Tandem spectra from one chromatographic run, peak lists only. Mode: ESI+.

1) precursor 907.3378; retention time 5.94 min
629.5493:23 630.5522:100 890.5813:21 907.3274:61

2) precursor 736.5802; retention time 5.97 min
184.0722:19 185.0746:1 186.0773:1 539.5322:1 573.4907:1 577.5194:1 595.5078:6 736.5800:100

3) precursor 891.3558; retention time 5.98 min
613.5527:3 614.5564:15 629.5461:2 630.5518:4 631.5543:11 705.5800:4 706.5809:35 874.5891:7 891.3517:100

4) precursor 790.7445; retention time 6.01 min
184.0721:9 369.3508:54 404.3878:18 591.5313:3 603.5309:13 604.5353:17 605.5401:100 649.5200:20 732.5527:3

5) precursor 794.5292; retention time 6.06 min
184.0731:60 185.0739:2 651.5364:6 653.5490:23 706.5339:18 707.5411:100

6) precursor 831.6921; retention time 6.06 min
124.9976:1 184.0732:29 185.0747:2 313.2799:1 537.5255:3 555.5275:3 648.4926:1 706.5489:1 730.5485:1 732.5447:2 733.5533:1 734.6148:4 744.5198:1 744.5572:4 772.4691:1 813.6183:1 813.6792:1 814.5798:2 829.0443:2 831.6855:100

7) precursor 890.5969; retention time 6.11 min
613.5533:62 630.5460:7 705.5812:100 790.6662:2 792.6609:6 807.5658:2 832.5743:5 832.6053:2 873.5807:22 890.5911:95

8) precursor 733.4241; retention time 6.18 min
86.0975:4 124.9996:10 184.0722:100 184.9610:3 185.0746:40 497.3395:2 550.4859:2 731.2147:14

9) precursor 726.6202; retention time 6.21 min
250.2523:3 262.2524:34 264.2681:4 280.2631:5 516.5128:3 528.5130:18 530.5276:4 546.5233:56 564.5347:8 708.5739:100

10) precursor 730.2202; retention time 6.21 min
124.9999:2 184.0728:100 185.0754:12 308.2953:22 310.3109:8 532.5081:6 550.5157:7 588.5042:2 589.5090:5 604.5341:4 711.5928:3 712.5769:25

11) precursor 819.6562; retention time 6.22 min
184.0727:11 732.5510:100 819.6677:5

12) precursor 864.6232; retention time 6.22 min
184.0726:10 604.5915:2 622.6113:4 679.5598:16 733.5529:3 766.6398:4 784.6573:4 806.5665:100 864.6103:39

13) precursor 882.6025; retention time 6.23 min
184.0721:12 605.5469:22 697.5188:1 865.5767:2 865.6283:1 879.7817:1 882.5977:100

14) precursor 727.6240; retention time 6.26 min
262.2528:22 263.2564:17 280.2632:2 528.5148:2 529.5170:13 531.5302:2 546.5239:8 547.5272:43 565.5378:6 709.5789:100

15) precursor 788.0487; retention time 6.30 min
184.0719:7 603.5314:100

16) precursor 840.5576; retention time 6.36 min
184.0722:5 655.5634:62 699.5321:55 782.5671:46 840.5607:100

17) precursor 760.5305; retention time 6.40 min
124.9997:5 184.0727:100 185.0755:47 186.0774:22 385.2724:4 758.1487:11

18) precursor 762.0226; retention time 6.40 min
124.9994:5 184.0726:100 185.0761:35 186.0775:24 187.0801:4 564.5318:3 577.5133:4 605.5499:3 621.5203:3 726.5843:9 744.5953:5

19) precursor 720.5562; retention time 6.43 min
124.9997:2 184.0728:39 285.2421:20 313.2735:22 523.4702:43 541.4818:10 579.5264:2 605.5425:2 703.5318:2 718.2500:2 720.5504:100

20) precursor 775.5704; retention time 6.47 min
184.0734:36 185.0796:4 338.3056:10 339.2892:53 340.2909:42 385.2734:79 386.2754:100 387.2902:30 388.2614:13 388.2921:35 389.2639:9 390.2750:55 391.2778:34 437.2793:6 509.2834:7 590.5615:8 633.5364:5 634.5210:91 717.5563:7 746.5693:5 757.5345:13

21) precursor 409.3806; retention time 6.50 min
57.0710:4 71.0879:5 95.0875:3 105.0684:3 107.0879:5 109.1025:7 113.1344:2 114.1413:2 121.0278:2 121.0992:5 123.1187:3 127.0836:3 133.1031:3 135.1193:7 149.0229:100 149.1339:12 150.0269:67 167.0326:15 168.0370:5 177.1670:4 191.1783:15 203.1787:5 203.1921:5 205.1998:10 217.1962:13 257.2242:5 257.2440:5 262.1523:6 279.1579:5 280.1490:4 280.1649:8 311.2617:5 392.2908:89

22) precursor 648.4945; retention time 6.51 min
85.1013:1 109.1031:2 135.1193:3 183.1825:3 184.0747:1 229.2145:1 257.2147:19 264.2671:13 266.2888:2 279.2815:1 282.2851:1 285.2439:40 294.3087:1 296.2959:3 313.2725:2 322.3027:2 322.3298:2 364.2595:28 392.2847:4 392.3025:5 507.4588:5 507.4802:15 612.6041:4 630.5718:2 630.6141:29 630.6362:7 648.4938:100

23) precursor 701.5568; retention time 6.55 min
149.1336:2 184.0710:3 237.2221:2 280.2640:2 292.2986:4 293.3022:4 305.2873:4 306.2897:2 311.2573:100 312.2613:93 313.2714:7 314.2751:8 337.2720:5 338.2758:4 339.2904:9 340.2920:11 362.2469:5 363.2527:6 388.2585:3 389.2600:4 390.2767:55 391.2795:58 434.2690:4 435.2666:6 538.5010:2 542.5495:2 559.5082:6 560.5111:73 603.5302:6 683.5201:7 699.2888:4

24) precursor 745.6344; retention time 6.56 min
184.0726:6 252.2686:2 264.2683:13 265.2717:10 535.5250:7 546.5217:7 547.5269:35 549.5430:4 564.5302:7 565.5375:37 583.5435:4 604.5275:6 630.5530:2 727.5886:100

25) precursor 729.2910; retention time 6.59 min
264.2684:20 265.2712:12 530.5317:3 531.5333:9 548.5376:11 549.5428:35 567.5533:6 710.5914:9 711.5961:100

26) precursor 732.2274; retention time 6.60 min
86.0975:2 125.0002:5 184.0731:100 185.0759:21 591.5245:3 714.5969:7 730.2719:4

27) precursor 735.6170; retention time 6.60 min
124.9997:6 184.0728:100 185.0757:35 497.3418:2 733.2250:8

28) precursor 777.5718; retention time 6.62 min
184.0732:28 185.0759:4 339.2879:7 340.2936:9 341.2957:4 385.2725:25 386.2756:67 387.2814:83 388.2850:46 390.2755:24 391.2803:38 392.2829:32 393.2852:12 481.3102:4 510.2891:6 511.2892:4 591.5703:12 592.5713:95 634.5284:9 635.5314:12 636.5377:100 719.5768:34 759.5438:9 760.5808:4 775.0798:5

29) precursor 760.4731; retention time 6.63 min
86.0978:5 124.9997:11 166.0619:3 184.0723:100 184.8574:9 184.9621:6 185.0649:7 185.1671:6 478.3279:3 496.3383:9 504.3430:4 577.5177:4 758.1580:24

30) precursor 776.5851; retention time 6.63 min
184.0739:11 292.3008:3 293.3027:3 339.2910:5 340.2920:5 341.2971:3 385.2735:55 386.2776:100 387.2814:80 389.3036:3 390.2769:42 391.2802:53 392.2827:28 508.2812:3 509.2852:7 510.2891:5 591.5693:35 633.5181:4 634.5270:8 635.5331:76 718.5742:7 758.5367:10 760.5794:2 774.0798:3

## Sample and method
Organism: Mus musculus
Study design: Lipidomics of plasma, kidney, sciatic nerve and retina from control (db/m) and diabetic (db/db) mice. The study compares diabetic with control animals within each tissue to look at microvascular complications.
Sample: health: control; material: sciatic nerve; genotype: db/m; enos background: +/+
Project: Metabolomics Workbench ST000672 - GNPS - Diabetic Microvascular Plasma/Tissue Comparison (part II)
